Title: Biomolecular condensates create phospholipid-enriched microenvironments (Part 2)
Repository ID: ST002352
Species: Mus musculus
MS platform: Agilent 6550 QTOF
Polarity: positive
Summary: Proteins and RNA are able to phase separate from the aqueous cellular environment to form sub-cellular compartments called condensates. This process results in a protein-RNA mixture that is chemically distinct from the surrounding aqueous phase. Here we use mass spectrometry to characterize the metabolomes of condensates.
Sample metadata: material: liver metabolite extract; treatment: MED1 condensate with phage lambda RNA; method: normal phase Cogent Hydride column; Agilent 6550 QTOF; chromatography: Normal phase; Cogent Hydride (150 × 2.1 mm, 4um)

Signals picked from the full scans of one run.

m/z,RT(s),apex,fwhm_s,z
554.3,91,2.7e4,4,-
172.1,91,2.6e4,7,-
364.4,91,2.5e4,5,-
212.2,91,2.4e4,15,-
263.2,91,2.2e4,13,-
516.3,91,2.0e4,4,-
369.2,91,1.9e4,8,-
425.3,91,1.7e4,9,-
442.4,91,1.6e4,12,-
188.1,91,1.4e4,4,-
142.1,91,1.4e4,8,-
722.5,91,1.3e4,10,-
518.3,91,1.3e4,4,-
93.1,91,1.2e4,12,-
207.2,91,1.0e4,7,-
332.3,92,3.2e4,7,-
335.3,92,3.1e4,9,-
330.3,92,3.1e4,6,-
324.3,92,2.9e4,6,-
170.1,92,2.6e4,9,-
357.3,92,2.6e4,6,-
392.3,92,2.2e4,9,-
399.4,92,1.7e4,6,-
249.2,92,1.5e4,6,-
125.1,92,1.5e4,5,-
163.1,92,1.4e4,8,-
221.2,92,1.3e4,6,-
278.2,92,1.2e4,5,-
202.1,92,1.1e4,12,-
342.3,93,3.2e4,8,-
286.2,93,2.9e4,8,-
265.2,93,2.0e4,8,-
149.1,93,1.8e4,12,-
127.1,93,1.3e4,6,-
275.2,93,1.0e4,7,-
118.1,93,9.0e3,10,-
109.1,94,3.5e4,15,-
328.3,94,3.4e4,7,-
290.2,94,3.2e4,7,-
223.2,94,3.2e4,14,-
237.2,94,3.0e4,13,-
344.3,94,2.8e4,128,-
343.3,94,2.8e4,10,-
358.3,94,2.8e4,14,-
400.3,94,2.7e4,13,-
153.1,94,2.7e4,22,-
197.1,94,2.6e4,63,-
238.2,94,2.5e4,6,-
251.2,94,2.5e4,5,-
121.1,94,2.4e4,14,-
423.4,94,2.4e4,7,-
398.4,94,2.3e4,11,-
135.1,94,2.3e4,10,-
123.1,94,2.3e4,22,-
111.1,94,2.3e4,19,-
179.1,94,2.2e4,19,-
397.4,94,2.1e4,13,-
155.1,94,2.1e4,16,-
329.2,94,2.0e4,14,-
259.2,94,2.0e4,11,-
426.4,94,2.0e4,12,-
139.1,94,1.9e4,14,-
139.1,94,1.9e4,14,-
427.4,94,1.7e4,13,-
399.3,94,1.7e4,13,-
322.3,94,1.7e4,7,-
171.1,94,1.6e4,13,-
305.3,94,1.5e4,6,-
398.3,94,1.5e4,10,-
235.2,94,1.5e4,7,-
302.2,94,1.4e4,13,-
292.2,94,1.4e4,10,-
426.4,94,1.4e4,12,-
165.1,94,1.4e4,13,-
221.1,94,1.4e4,13,-
417.3,94,1.3e4,10,-
442.4,94,1.3e4,11,-
177.1,94,1.3e4,9,-
323.3,94,1.3e4,10,-
171.1,94,1.3e4,11,-
304.2,94,1.3e4,12,-
167.1,94,1.1e4,5,-
185.2,94,1.1e4,13,-
792.6,94,9.4e3,10,-
342.3,95,3.7e4,11,-
253.2,95,3.5e4,12,-
330.3,95,3.5e4,7,-
329.3,95,3.3e4,10,-
315.3,95,3.1e4,11,-
301.2,95,3.1e4,10,-
408.4,95,3.0e4,7,-
357.3,95,2.9e4,7,-
316.2,95,2.9e4,11,-
255.2,95,2.9e4,9,-
169.1,95,2.8e4,13,-
137.1,95,2.7e4,15,-
364.3,95,2.7e4,13,1
215.1,95,2.6e4,12,-
308.2,95,2.6e4,12,-
276.2,95,2.5e4,9,-
